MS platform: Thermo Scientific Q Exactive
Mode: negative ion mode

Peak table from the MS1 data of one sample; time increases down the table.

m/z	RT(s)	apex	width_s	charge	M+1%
136.892	618	2.7e5	14	-	-
135.895	618	9.5e4	14	-	-
160.089	618	8.5e4	9	-	-
287.065	618	5.8e4	7	-	-
132.900	618	4.6e4	11	-	-
283.142	618	3.8e4	7	-	-
173.082	619	2.4e5	9	-	-
72.993	619	9.8e4	36	-	-
95.010	619	5.2e4	16	-	-
189.077	619	4.7e4	20	-	-
240.155	619	4.2e4	7	-	-
235.073	622	1.1e5	10	-	-
122.072	622	6.0e4	9	-	-
166.062	622	4.7e4	14	-	-
130.040	624	2.6e5	14	-	-
313.120	624	2.5e5	10	1	20
180.142	624	1.5e5	6	-	-
82.030	624	6.2e4	73	-	-
281.108	625	1.9e5	13	1	12
236.953	625	1.3e5	26	-	-
278.001	626	1.2e5	20	-	-
218.023	626	7.4e4	21	-	-
251.097	626	6.1e4	13	-	-
180.093	626	5.3e4	17	-	-
86.025	626	5.1e4	48	-	-
201.077	626	4.1e4	30	-	-
220.179	626	3.8e4	75	-	-
123.056	626	3.7e4	57	-	-
124.007	628	3.4e5	7	-	-
180.992	628	7.6e4	7	-	-
249.981	628	7.0e4	10	-	-
236.002	628	6.3e4	10	-	-
586.179	629	4.0e5	10	1	30
238.025	629	3.1e5	17	1	11
181.064	629	3.0e5	11	-	-
130.134	629	2.4e5	11	-	-
399.097	629	2.2e5	10	1	22
145.014	629	2.1e5	11	-	-
107.050	629	1.6e5	14	-	-
354.032	629	1.5e5	11	-	-
276.055	629	1.5e5	14	-	-
134.061	629	1.2e5	14	-	-
789.235	629	1.1e5	10	1	48
279.992	629	9.8e4	8	-	-
216.043	629	8.9e4	10	-	-
95.010	629	7.1e4	44	-	-
115.921	629	6.6e4	21	-	-
117.035	629	6.2e4	14	-	-
602.153	629	6.2e4	10	-	-
133.053	629	5.1e4	8	-	-
278.035	629	4.0e4	11	-	-
250.982	629	3.8e4	14	-	-
417.061	629	3.7e4	7	-	-
178.984	629	3.6e4	23	-	-
356.029	631	1.0e5	14	-	-
608.161	631	8.2e4	16	1	32
441.081	631	8.1e4	16	-	-
278.044	631	8.0e4	19	-	-
162.056	631	6.4e4	16	-	-
130.061	631	5.3e4	29	-	-
136.077	631	4.7e4	11	-	-
236.024	631	4.1e4	19	-	-
232.925	631	3.6e4	40	-	-
119.947	632	7.0e4	58	-	-
468.100	632	6.1e4	16	-	-
421.079	632	5.9e4	19	-	-
235.954	633	1.4e5	29	-	-
208.935	633	7.0e4	24	-	-
465.126	633	3.7e4	14	-	-
285.055	633	3.6e4	27	-	-
344.073	636	9.4e4	31	-	-
427.087	636	9.1e4	20	1	23
94.951	636	5.3e4	29	-	-
260.007	636	4.1e4	34	-	-
284.052	638	2.8e5	27	-	-
106.041	638	2.7e5	10	-	-
196.994	638	1.5e5	68	-	-
242.041	638	1.2e5	35	-	-
324.044	638	5.7e4	24	-	-
107.036	638	4.1e4	10	-	-
73.029	639	4.1e5	60	-	-
308.013	639	1.5e5	20	-	-
348.006	639	5.1e4	23	-	-
245.043	641	1.2e5	9	-	-
420.105	641	6.1e4	14	-	-
115.004	641	5.6e4	20	-	-
96.985	642	4.6e4	77	-	-
159.066	643	9.7e4	27	-	-
180.144	646	1.3e5	18	-	-
251.068	646	4.3e4	20	-	-
98.949	646	3.9e4	57	-	-
176.984	648	1.1e5	68	-	-
534.152	648	6.9e4	20	1	44
164.035	648	4.3e4	53	-	-
173.045	648	4.2e4	14	-	-
397.102	648	4.1e4	14	-	-
130.040	649	2.0e5	13	-	-
379.092	649	6.9e4	16	1	30
166.015	649	6.0e4	34	-	-
258.083	649	5.7e4	15	-	-
